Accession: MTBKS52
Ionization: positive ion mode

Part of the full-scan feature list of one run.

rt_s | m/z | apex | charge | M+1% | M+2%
241 | 128.952 | 3.4e1 | - | - | -
241 | 355.068 | 2.0e1 | - | - | -
242 | 442.131 | 5.0e1 | - | - | -
242 | 191.144 | 3.9e1 | - | - | -
242 | 207.138 | 3.8e1 | - | - | -
242 | 338.059 | 2.9e1 | - | - | -
242 | 610.260 | 7.6e1 | - | - | -
242 | 209.155 | 6.8e1 | - | - | -
242 | 632.635 | 2.1e1 | - | - | -
242 | 378.171 | 1.9e1 | - | - | -
243 | 561.025 | 3.9e1 | - | - | -
243 | 130.971 | 3.9e1 | - | - | -
243 | 660.795 | 3.3e1 | - | - | -
244 | 416.229 | 3.1e1 | - | - | -
244 | 619.074 | 6.4e1 | - | - | -
244 | 452.226 | 5.2e1 | - | - | -
245 | 1746.370 | 7.4e1 | - | - | -
245 | 445.115 | 5.4e1 | - | - | -
245 | 603.112 | 4.4e1 | - | - | -
245 | 567.006 | 6.7e1 | - | - | -
245 | 549.156 | 3.9e1 | - | - | -
245 | 571.096 | 2.7e1 | - | - | -
245 | 667.087 | 1.9e1 | - | - | -
246 | 1520.271 | 4.5e1 | - | - | -
246 | 1297.209 | 3.6e1 | - | - | -
247 | 434.020 | 7.9e1 | - | - | -
247 | 304.167 | 4.8e1 | - | - | -
247 | 339.608 | 7.9e1 | - | - | -
247 | 470.250 | 5.7e1 | - | - | -
247 | 361.056 | 5.0e1 | - | - | -
247 | 342.078 | 4.9e1 | - | - | -
247 | 1037.174 | 2.7e1 | - | - | -
248 | 610.267 | 7.9e1 | - | - | -
248 | 592.255 | 2.7e1 | - | - | -
248 | 431.097 | 7.5e1 | - | - | -
248 | 293.068 | 4.9e1 | - | - | -
248 | 322.179 | 4.6e1 | - | - | -
249 | 471.085 | 5.2e1 | - | - | -
249 | 481.101 | 2.5e1 | - | - | -
249 | 757.216 | 3.8e1 | - | - | -
250 | 773.190 | 5.2e1 | - | - | -
250 | 589.276 | 3.5e1 | - | - | -
250 | 618.062 | 6.3e1 | - | - | -
251 | 1182.214 | 8.5e1 | 1 | 92 | -
251 | 567.340 | 6.8e1 | - | - | -
251 | 619.075 | 5.7e1 | - | - | -
251 | 603.109 | 5.1e1 | - | - | -
251 | 592.109 | 5.0e1 | - | - | -
251 | 1153.279 | 3.8e1 | - | - | -
251 | 141.055 | 2.0e1 | - | - | -
251 | 1693.460 | 7.9e1 | 1 | 88 | -
251 | 664.068 | 5.0e1 | - | - | -
251 | 1153.312 | 3.0e1 | - | - | -
251 | 569.308 | 2.6e1 | - | - | -
251 | 330.547 | 2.3e1 | 2 | 48 | -
252 | 1152.292 | 6.4e1 | - | - | -
252 | 130.970 | 3.4e1 | - | - | -
252 | 659.093 | 2.3e1 | - | - | -
252 | 563.206 | 4.3e1 | - | - | -
252 | 932.141 | 2.2e1 | - | - | -
252 | 186.958 | 2.0e1 | - | - | -
253 | 700.366 | 2.0e1 | - | - | -
253 | 113.963 | 3.4e1 | - | - | -
253 | 159.106 | 2.9e1 | - | - | -
253 | 141.961 | 2.8e1 | - | - | -
253 | 155.072 | 1.9e1 | - | - | -
254 | 484.233 | 4.9e1 | - | - | -
254 | 634.227 | 4.3e1 | - | - | -
254 | 577.158 | 4.2e1 | - | - | -
254 | 476.305 | 2.8e1 | - | - | -
254 | 581.155 | 2.7e1 | - | - | -
255 | 361.149 | 3.8e1 | - | - | -
255 | 177.057 | 2.7e1 | - | - | -
256 | 757.213 | 3.5e1 | - | - | -
257 | 168.071 | 3.0e1 | - | - | -
257 | 563.206 | 3.7e1 | - | - | -
258 | 339.075 | 8.5e1 | - | - | -
258 | 552.310 | 6.8e1 | - | - | -
258 | 261.065 | 2.6e1 | - | - | -
258 | 1837.422 | 2.2e1 | - | - | -
258 | 690.095 | 2.0e1 | - | - | -
259 | 596.701 | 6.5e1 | - | - | -
259 | 1245.240 | 5.4e1 | - | - | -
259 | 529.045 | 3.6e1 | - | - | -
260 | 279.173 | 4.4e1 | - | - | -
260 | 666.207 | 2.7e1 | - | - | -
261 | 128.956 | 3.4e1 | - | - | -
261 | 817.212 | 4.2e1 | - | - | -
261 | 111.020 | 3.0e1 | - | - | -
262 | 535.150 | 4.0e1 | - | - | -
262 | 608.958 | 2.7e1 | - | - | -
262 | 738.148 | 2.2e1 | - | - | -
263 | 611.161 | 6.4e1 | 1 | 38 | -
263 | 113.966 | 5.4e1 | - | - | -
263 | 593.148 | 3.8e1 | - | - | -
263 | 141.958 | 2.2e1 | - | - | -
264 | 128.953 | 3.6e1 | - | - | -
264 | 426.030 | 2.2e1 | - | - | -
264 | 566.163 | 8.5e1 | - | - | -
264 | 811.125 | 6.4e1 | - | - | -
264 | 756.190 | 6.3e1 | - | - | -
264 | 518.215 | 5.3e1 | - | - | -
264 | 755.184 | 5.1e1 | - | - | -
264 | 105.034 | 3.9e1 | - | - | -
264 | 147.042 | 3.3e1 | - | - | -
265 | 395.099 | 5.8e1 | - | - | -
265 | 1543.390 | 5.9e1 | - | - | -
265 | 1381.372 | 3.8e1 | - | - | -
266 | 1411.388 | 8.7e1 | 1 | 69 | -
266 | 801.189 | 8.4e1 | 1 | 65 | -
266 | 1464.290 | 5.4e1 | 1 | 109 | -
266 | 1271.336 | 3.9e1 | - | - | -
266 | 1433.347 | 3.7e1 | - | - | -
266 | 651.621 | 2.5e1 | - | - | -
266 | 835.190 | 2.1e1 | - | - | -
267 | 841.130 | 8.5e1 | 1 | 42 | 32
267 | 219.103 | 6.5e1 | - | - | -
267 | 785.188 | 5.4e1 | - | - | -
267 | 840.127 | 5.1e1 | - | - | -
267 | 1302.258 | 4.7e1 | 1 | 104 | -
267 | 177.056 | 2.0e1 | - | - | -
268 | 468.233 | 6.9e1 | - | - | -
268 | 804.099 | 2.8e1 | 3 | 108 | -
268 | 186.959 | 2.5e1 | - | - | -
268 | 556.181 | 2.3e1 | - | - | -
268 | 209.080 | 2.0e1 | - | - | -
269 | 197.120 | 1.9e1 | - | - | -
270 | 737.416 | 5.8e1 | - | - | -
270 | 155.036 | 2.1e1 | - | - | -
271 | 593.152 | 6.3e1 | - | - | -
271 | 374.231 | 4.1e1 | - | - | -
271 | 515.239 | 3.9e1 | - | - | -
272 | 536.225 | 5.6e1 | - | - | -
272 | 597.162 | 2.7e1 | - | - | -
272 | 803.227 | 2.0e1 | - | - | -
272 | 1365.299 | 3.2e1 | - | - | -
273 | 682.137 | 7.8e1 | - | - | -
273 | 332.219 | 7.4e1 | - | - | -
273 | 705.126 | 5.1e1 | - | - | -
273 | 564.359 | 2.8e1 | - | - | -
274 | 130.968 | 5.6e1 | - | - | -
274 | 186.961 | 3.2e1 | - | - | -
274 | 711.192 | 2.1e1 | - | - | -
275 | 111.019 | 3.7e1 | - | - | -
275 | 141.961 | 3.2e1 | - | - | -
275 | 423.126 | 3.0e1 | - | - | -
275 | 496.215 | 8.4e1 | - | - | -
275 | 758.202 | 4.6e1 | - | - | -
276 | 461.768 | 3.7e1 | - | - | -
276 | 143.118 | 2.2e1 | - | - | -
276 | 147.047 | 2.0e1 | - | - | -
277 | 788.203 | 3.7e1 | - | - | -
277 | 363.141 | 3.3e1 | - | - | -
277 | 316.225 | 3.1e1 | - | - | -
277 | 756.324 | 3.1e1 | - | - | -
277 | 612.156 | 2.0e1 | 1 | 50 | -
278 | 370.243 | 5.7e1 | - | - | -
278 | 356.226 | 3.0e1 | - | - | -
278 | 580.169 | 2.1e1 | - | - | -
279 | 581.151 | 6.5e1 | - | - | -
279 | 186.958 | 2.6e1 | - | - | -
279 | 233.082 | 5.0e1 | - | - | -
280 | 559.164 | 5.8e1 | - | - | -
280 | 175.076 | 2.0e1 | - | - | -
281 | 137.061 | 6.3e1 | - | - | -
281 | 468.239 | 5.4e1 | - | - | -
281 | 596.176 | 4.6e1 | - | - | -
282 | 609.183 | 7.6e1 | - | - | -
282 | 621.219 | 4.7e1 | - | - | -
282 | 423.127 | 3.4e1 | - | - | -
282 | 608.379 | 3.0e1 | - | - | -
283 | 540.243 | 5.3e1 | - | - | -
283 | 332.156 | 4.2e1 | - | - | -
283 | 360.153 | 4.0e1 | - | - | -
283 | 578.165 | 3.2e1 | - | - | -
283 | 851.264 | 2.2e1 | - | - | -
283 | 561.189 | 2.2e1 | - | - | -
283 | 165.056 | 7.3e1 | - | - | -
283 | 589.185 | 5.1e1 | - | - | -
283 | 596.169 | 4.8e1 | - | - | -
283 | 962.308 | 3.2e1 | - | - | -
283 | 289.988 | 2.8e1 | - | - | -
284 | 111.021 | 3.5e1 | - | - | -
284 | 735.896 | 2.6e1 | - | - | -
285 | 736.385 | 3.2e1 | - | - | -
285 | 831.232 | 8.1e1 | - | - | -
285 | 111.019 | 3.3e1 | - | - | -
286 | 316.047 | 4.4e1 | - | - | -
286 | 565.165 | 2.1e1 | - | - | -
286 | 866.459 | 2.0e1 | - | - | -
286 | 833.241 | 1.9e1 | - | - | -
287 | 437.990 | 2.1e1 | - | - | -
288 | 498.261 | 7.7e1 | - | - | -
289 | 787.209 | 3.7e1 | - | - | -
289 | 677.203 | 2.6e1 | - | - | -
289 | 141.961 | 2.7e1 | - | - | -
290 | 690.208 | 3.8e1 | - | - | -
290 | 596.170 | 3.3e1 | - | - | -
290 | 503.183 | 2.1e1 | - | - | -
291 | 758.021 | 3.6e1 | 3 | 147 | -
291 | 1654.361 | 5.4e1 | - | - | -
291 | 678.084 | 4.7e1 | - | - | -
291 | 428.069 | 3.8e1 | - | - | -
291 | 1623.415 | 2.7e1 | - | - | -
292 | 1602.436 | 7.9e1 | - | - | -
292 | 833.212 | 5.0e1 | - | - | -
292 | 679.096 | 4.4e1 | - | - | -
292 | 375.003 | 4.2e1 | - | - | -
292 | 799.180 | 3.3e1 | - | - | -
292 | 802.472 | 2.9e1 | - | - | -
292 | 165.057 | 2.7e1 | - | - | -
292 | 1573.424 | 2.5e1 | - | - | -
292 | 812.675 | 2.5e1 | - | - | -
293 | 1571.427 | 6.6e1 | - | - | -
293 | 1566.337 | 2.2e1 | - | - | -
293 | 1541.438 | 8.4e1 | 1 | 82 | -
293 | 1264.339 | 5.0e1 | - | - | -
293 | 1511.403 | 4.1e1 | - | - | -
293 | 565.154 | 2.8e1 | - | - | -
293 | 764.183 | 2.4e1 | - | - | -
294 | 1594.345 | 7.6e1 | 1 | 77 | 45
294 | 826.136 | 5.3e1 | - | - | -
294 | 1564.370 | 5.1e1 | - | - | -
294 | 771.861 | 4.3e1 | - | - | -
294 | 1563.407 | 4.2e1 | - | - | -
294 | 809.169 | 3.5e1 | - | - | -
294 | 690.196 | 2.5e1 | - | - | -
294 | 770.201 | 7.9e1 | - | - | -
294 | 773.769 | 6.2e1 | - | - | -
294 | 649.079 | 3.6e1 | - | - | -
294 | 785.201 | 3.6e1 | - | - | -
294 | 786.193 | 3.5e1 | - | - | -
294 | 648.080 | 3.5e1 | - | - | -
294 | 413.063 | 3.3e1 | 2 | 39 | -
295 | 625.188 | 3.8e1 | - | - | -
295 | 946.297 | 8.1e1 | - | - | -
295 | 386.136 | 5.7e1 | - | - | -
296 | 547.123 | 4.1e1 | - | - | -
296 | 624.282 | 4.0e1 | - | - | -
297 | 463.121 | 4.6e1 | - | - | -
297 | 141.959 | 3.1e1 | - | - | -
297 | 186.959 | 3.0e1 | - | - | -
298 | 717.205 | 7.0e1 | - | - | -
298 | 389.142 | 4.5e1 | - | - | -
298 | 712.255 | 3.2e1 | - | - | -
298 | 225.078 | 5.7e1 | - | - | -
298 | 718.196 | 2.8e1 | - | - | -
298 | 449.053 | 2.3e1 | - | - | -
299 | 581.152 | 6.8e1 | - | - | -
299 | 182.193 | 7.5e1 | - | - | -
299 | 579.166 | 6.8e1 | - | - | -
300 | 976.307 | 8.4e1 | 1 | 46 | -
300 | 355.116 | 5.7e1 | - | - | -
300 | 347.074 | 5.0e1 | - | - | -
301 | 700.178 | 5.3e1 | - | - | -
301 | 694.191 | 3.9e1 | - | - | -
301 | 946.283 | 3.7e1 | - | - | -
301 | 141.963 | 3.8e1 | - | - | -
302 | 772.207 | 3.9e1 | - | - | -
302 | 594.270 | 8.4e1 | - | - | -
302 | 515.186 | 7.1e1 | 1 | 32 | -
302 | 207.102 | 4.0e1 | - | - | -
303 | 661.185 | 7.6e1 | 1 | 36 | -
303 | 493.133 | 5.2e1 | - | - | -
303 | 738.116 | 3.6e1 | - | - | -
303 | 734.127 | 2.7e1 | - | - | -
304 | 701.169 | 4.3e1 | - | - | -
304 | 595.283 | 3.2e1 | - | - | -
304 | 610.190 | 6.4e1 | - | - | -
304 | 331.081 | 4.2e1 | - | - | -
304 | 112.016 | 2.1e1 | - | - | -
305 | 141.959 | 3.6e1 | - | - | -
305 | 543.184 | 1.9e1 | - | - | -
307 | 509.134 | 7.2e1 | - | - | -
307 | 307.102 | 5.1e1 | - | - | -
307 | 599.141 | 4.4e1 | - | - | -
307 | 838.733 | 3.3e1 | - | - | -
307 | 478.110 | 2.7e1 | - | - | -
308 | 141.961 | 3.6e1 | - | - | -
308 | 177.057 | 3.2e1 | - | - | -
309 | 552.250 | 5.6e1 | - | - | -
309 | 570.193 | 4.1e1 | - | - | -
310 | 596.183 | 2.5e1 | - | - | -
311 | 128.952 | 4.9e1 | - | - | -
311 | 588.324 | 5.1e1 | - | - | -
312 | 655.189 | 3.9e1 | - | - | -
312 | 186.964 | 2.9e1 | - | - | -
312 | 607.172 | 4.1e1 | - | - | -
313 | 477.290 | 6.9e1 | - | - | -
313 | 799.169 | 6.6e1 | 1 | 60 | -
313 | 297.227 | 4.3e1 | - | - | -
313 | 130.968 | 4.3e1 | - | - | -
313 | 607.163 | 2.2e1 | - | - | -
313 | 503.195 | 6.6e1 | - | - | -
314 | 357.134 | 6.0e1 | - | - | -
314 | 433.122 | 4.4e1 | - | - | -
314 | 786.723 | 1.9e1 | - | - | -
315 | 383.151 | 2.0e1 | - | - | -
315 | 401.160 | 4.7e1 | - | - | -
315 | 761.269 | 4.3e1 | - | - | -
315 | 186.956 | 2.5e1 | - | - | -
316 | 777.267 | 2.1e1 | - | - | -
316 | 105.035 | 4.2e1 | - | - | -
317 | 858.181 | 3.7e1 | - | - | -
317 | 891.187 | 7.7e1 | 1 | 44 | -
317 | 130.966 | 3.9e1 | - | - | -
318 | 1351.317 | 4.4e1 | - | - | -
318 | 633.083 | 2.9e1 | - | - | -
319 | 1007.251 | 8.2e1 | - | - | -
319 | 493.658 | 3.0e1 | - | - | -
319 | 1017.255 | 2.6e1 | - | - | -
319 | 636.044 | 2.0e1 | - | - | -
319 | 588.079 | 7.5e1 | 1 | 34 | 40
319 | 525.122 | 5.8e1 | - | - | -
319 | 1532.314 | 3.4e1 | - | - | -
319 | 1500.376 | 2.7e1 | - | - | -
319 | 330.075 | 2.4e1 | - | - | -
319 | 311.149 | 2.1e1 | - | - | -
320 | 757.195 | 6.3e1 | - | - | -
320 | 592.050 | 6.2e1 | 1 | 41 | -
320 | 415.156 | 4.4e1 | - | - | -
320 | 689.220 | 2.6e1 | - | - | -
320 | 515.125 | 4.8e1 | - | - | -
320 | 565.168 | 4.5e1 | - | - | -
320 | 508.132 | 3.2e1 | - | - | -
321 | 469.051 | 3.6e1 | - | - | -
321 | 507.118 | 8.1e1 | - | - | -
321 | 845.216 | 8.0e1 | 1 | 50 | -
322 | 191.144 | 6.1e1 | - | - | -
322 | 133.103 | 5.1e1 | - | - | -
322 | 416.264 | 4.6e1 | - | - | -
322 | 195.141 | 7.7e1 | - | - | -
322 | 1092.341 | 3.1e1 | - | - | -
322 | 994.290 | 2.2e1 | - | - | -
323 | 351.071 | 6.2e1 | - | - | -
323 | 130.969 | 4.7e1 | - | - | -
323 | 149.134 | 3.2e1 | - | - | -
324 | 1123.354 | 3.5e1 | - | - | -
324 | 185.116 | 2.2e1 | - | - | -
324 | 141.959 | 3.5e1 | - | - | -
326 | 520.230 | 7.5e1 | - | - | -
327 | 186.961 | 3.4e1 | - | - | -
327 | 1152.371 | 2.7e1 | - | - | -
327 | 347.074 | 2.0e1 | - | - | -
327 | 775.204 | 3.5e1 | - | - | -
328 | 261.076 | 2.6e1 | - | - | -
329 | 437.157 | 3.0e1 | - | - | -
330 | 283.157 | 6.1e1 | - | - | -
330 | 491.117 | 4.6e1 | - | - | -
330 | 392.255 | 3.7e1 | - | - | -
330 | 112.015 | 2.6e1 | - | - | -
330 | 283.154 | 5.5e1 | - | - | -
331 | 130.970 | 4.7e1 | - | - | -
331 | 401.158 | 3.4e1 | - | - | -
331 | 829.210 | 3.4e1 | 1 | 74 | -
331 | 773.264 | 3.3e1 | - | - | -
332 | 771.215 | 5.1e1 | 1 | 41 | -
332 | 963.282 | 4.2e1 | 1 | 80 | -
332 | 845.210 | 2.6e1 | - | - | -
332 | 332.081 | 3.5e1 | - | - | -
333 | 671.196 | 8.1e1 | - | - | -
333 | 514.145 | 3.7e1 | - | - | -
333 | 790.147 | 2.4e1 | - | - | -
333 | 492.138 | 2.3e1 | - | - | -
333 | 1181.315 | 2.2e1 | - | - | -
333 | 711.191 | 8.3e1 | 1 | 44 | -
333 | 285.173 | 3.6e1 | - | - | -
333 | 736.223 | 3.1e1 | - | - | -
333 | 680.186 | 3.0e1 | - | - | -
334 | 836.262 | 4.3e1 | - | - | -
334 | 177.057 | 2.1e1 | - | - | -
335 | 635.289 | 5.3e1 | - | - | -
335 | 592.207 | 4.8e1 | - | - | -
335 | 317.249 | 4.4e1 | - | - | -
335 | 558.170 | 3.6e1 | - | - | -
335 | 285.168 | 2.5e1 | - | - | -
335 | 620.237 | 2.2e1 | - | - | -
336 | 595.296 | 6.2e1 | - | - | -
336 | 271.192 | 4.5e1 | - | - | -
336 | 111.017 | 3.8e1 | - | - | -
337 | 497.198 | 5.2e1 | - | - | -
338 | 741.224 | 5.7e1 | - | - | -
339 | 468.236 | 8.3e1 | - | - | -
339 | 599.314 | 8.5e1 | - | - | -
340 | 600.310 | 4.5e1 | - | - | -
340 | 563.289 | 4.3e1 | - | - | -
340 | 186.959 | 3.5e1 | - | - | -
340 | 249.112 | 1.9e1 | - | - | -
341 | 154.994 | 2.0e1 | - | - | -
343 | 739.189 | 3.1e1 | - | - | -
343 | 423.174 | 2.4e1 | - | - | -
343 | 285.172 | 3.5e1 | - | - | -
344 | 711.179 | 8.2e1 | - | - | -
344 | 774.265 | 5.7e1 | - | - | -
344 | 141.962 | 3.8e1 | - | - | -
344 | 712.192 | 3.6e1 | - | - | -
347 | 112.017 | 2.2e1 | - | - | -
348 | 413.043 | 4.9e1 | - | - | -
348 | 457.205 | 2.7e1 | - | - | -
349 | 413.035 | 5.0e1 | - | - | -
